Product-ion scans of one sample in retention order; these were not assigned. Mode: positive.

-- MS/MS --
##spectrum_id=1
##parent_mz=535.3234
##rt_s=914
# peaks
535.324 ; intensité 100.0,
533.383 ; intensité 22.3,
409.179 ; intensité 18.4,
381.812 ; intensité 27.5,
318.793 ; intensité 22.1,
255.062 ; intensité 18.0,
249.081 ; intensité 15.1,
215.894 ; intensité 13.2,
170.063 ; intensité 13.4,
136.008 ; intensité 13.4

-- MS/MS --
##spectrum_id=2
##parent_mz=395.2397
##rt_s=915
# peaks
393.214 ; intensité 100.0,
379.335 ; intensité 72.8,
349.239 ; intensité 98.1,
254.722 ; intensité 62.2,
248.088 ; intensité 64.1,
177.132 ; intensité 63.1,
176.009 ; intensité 68.9,
173.010 ; intensité 78.7,
164.151 ; intensité 60.2,
134.097 ; intensité 60.2

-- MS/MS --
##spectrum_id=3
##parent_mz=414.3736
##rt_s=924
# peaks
414.375 ; intensité 100.0,
371.208 ; intensité 10.7,
370.701 ; intensité 8.2,
355.314 ; intensité 7.5,
299.194 ; intensité 6.7,
288.038 ; intensité 6.8,
281.167 ; intensité 6.9,
277.135 ; intensité 8.9,
172.112 ; intensité 7.5,
116.050 ; intensité 9.2

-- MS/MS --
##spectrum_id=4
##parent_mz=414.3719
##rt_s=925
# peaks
414.375 ; intensité 100.0,
412.354 ; intensité 11.7,
345.204 ; intensité 12.0,
325.818 ; intensité 12.3,
297.167 ; intensité 10.3,
259.189 ; intensité 11.0,
190.093 ; intensité 10.7,
177.050 ; intensité 10.2,
153.016 ; intensité 10.5,
118.119 ; intensité 11.8

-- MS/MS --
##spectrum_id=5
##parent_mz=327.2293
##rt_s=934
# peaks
327.230 ; intensité 100.0,
325.214 ; intensité 16.5,
261.894 ; intensité 26.9,
238.880 ; intensité 17.1,
233.899 ; intensité 19.9,
228.897 ; intensité 30.3,
217.886 ; intensité 21.9,
210.886 ; intensité 15.9,
202.866 ; intensité 16.4,
192.872 ; intensité 19.3

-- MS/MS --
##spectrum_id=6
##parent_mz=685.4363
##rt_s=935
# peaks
685.437 ; intensité 100.0,
683.340 ; intensité 11.5,
682.488 ; intensité 11.7,
429.777 ; intensité 12.5,
398.228 ; intensité 9.9,
260.169 ; intensité 9.4,
203.036 ; intensité 10.6,
181.947 ; intensité 12.7,
175.954 ; intensité 9.4,
115.082 ; intensité 12.9

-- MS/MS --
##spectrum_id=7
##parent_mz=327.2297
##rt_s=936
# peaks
327.229 ; intensité 100.0,
325.214 ; intensité 15.6,
261.899 ; intensité 18.8,
243.888 ; intensité 21.8,
233.898 ; intensité 26.3,
230.867 ; intensité 23.3,
222.861 ; intensité 22.2,
215.887 ; intensité 16.3,
210.885 ; intensité 17.9,
192.872 ; intensité 34.4

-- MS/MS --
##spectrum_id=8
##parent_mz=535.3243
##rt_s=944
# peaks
535.324 ; intensité 100.0,
533.339 ; intensité 11.7,
488.560 ; intensité 13.2,
426.801 ; intensité 12.7,
408.790 ; intensité 12.7,
354.815 ; intensité 13.1,
349.215 ; intensité 13.8,
207.075 ; intensité 12.5,
187.137 ; intensité 11.8,
169.103 ; intensité 11.8

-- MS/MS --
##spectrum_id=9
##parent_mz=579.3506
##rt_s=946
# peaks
579.352 ; intensité 100.0,
577.405 ; intensité 10.9,
533.374 ; intensité 10.3,
495.916 ; intensité 9.8,
369.244 ; intensité 9.4,
328.237 ; intensité 14.3,
247.216 ; intensité 11.4,
216.953 ; intensité 11.4,
214.122 ; intensité 11.6,
185.035 ; intensité 11.2

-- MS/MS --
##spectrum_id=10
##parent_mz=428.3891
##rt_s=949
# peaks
428.390 ; intensité 100.0,
426.291 ; intensité 6.8,
361.204 ; intensité 6.6,
355.231 ; intensité 6.8,
298.034 ; intensité 6.7,
222.966 ; intensité 7.7,
185.014 ; intensité 10.8,
184.979 ; intensité 8.0,
175.029 ; intensité 7.3,
46.038 ; intensité 7.0

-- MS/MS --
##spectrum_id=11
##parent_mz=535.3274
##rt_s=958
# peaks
535.320 ; intensité 100.0,
490.275 ; intensité 14.7,
422.261 ; intensité 13.1,
408.789 ; intensité 17.2,
359.116 ; intensité 15.3,
318.801 ; intensité 20.9,
308.994 ; intensité 12.7,
279.151 ; intensité 12.9,
269.936 ; intensité 13.3,
206.041 ; intensité 13.5

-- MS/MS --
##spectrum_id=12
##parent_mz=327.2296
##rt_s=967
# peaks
327.230 ; intensité 100.0,
325.217 ; intensité 15.9,
233.911 ; intensité 8.9,
229.890 ; intensité 8.1,
220.866 ; intensité 9.1,
210.880 ; intensité 11.5,
195.116 ; intensité 9.5,
189.135 ; intensité 8.4,
158.964 ; intensité 12.7,
133.978 ; intensité 8.4

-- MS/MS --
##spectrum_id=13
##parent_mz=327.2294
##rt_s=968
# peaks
327.230 ; intensité 100.0,
325.211 ; intensité 10.3,
283.200 ; intensité 8.7,
246.881 ; intensité 7.3,
233.900 ; intensité 11.6,
231.866 ; intensité 8.7,
215.887 ; intensité 10.2,
214.987 ; intensité 7.6,
186.217 ; intensité 11.2,
148.107 ; intensité 7.4

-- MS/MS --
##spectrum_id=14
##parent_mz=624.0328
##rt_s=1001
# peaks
624.032 ; intensité 4.0,
622.029 ; intensité 100.0,
558.016 ; intensité 4.3,
540.006 ; intensité 12.2,
477.989 ; intensité 7.8,
475.994 ; intensité 5.0,
455.988 ; intensité 3.3,
415.973 ; intensité 3.3,
413.974 ; intensité 3.0,
393.970 ; intensité 5.2

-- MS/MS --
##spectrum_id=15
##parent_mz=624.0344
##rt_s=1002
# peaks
624.032 ; intensité 2.1,
622.029 ; intensité 100.0,
558.016 ; intensité 4.1,
541.006 ; intensité 3.0,
540.005 ; intensité 13.3,
477.990 ; intensité 4.9,
475.992 ; intensité 2.9,
455.986 ; intensité 2.2,
393.969 ; intensité 3.8,
331.954 ; intensité 2.3

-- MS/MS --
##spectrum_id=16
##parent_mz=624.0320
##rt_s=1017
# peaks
624.035 ; intensité 2.5,
622.029 ; intensité 100.0,
558.017 ; intensité 4.4,
540.006 ; intensité 12.2,
477.988 ; intensité 5.8,
475.993 ; intensité 2.8,
455.987 ; intensité 3.0,
413.977 ; intensité 2.2,
393.969 ; intensité 3.8,
331.951 ; intensité 2.4

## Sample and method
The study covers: Homo sapiens, Rattus norvegicus
Acquired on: maXis
Preparation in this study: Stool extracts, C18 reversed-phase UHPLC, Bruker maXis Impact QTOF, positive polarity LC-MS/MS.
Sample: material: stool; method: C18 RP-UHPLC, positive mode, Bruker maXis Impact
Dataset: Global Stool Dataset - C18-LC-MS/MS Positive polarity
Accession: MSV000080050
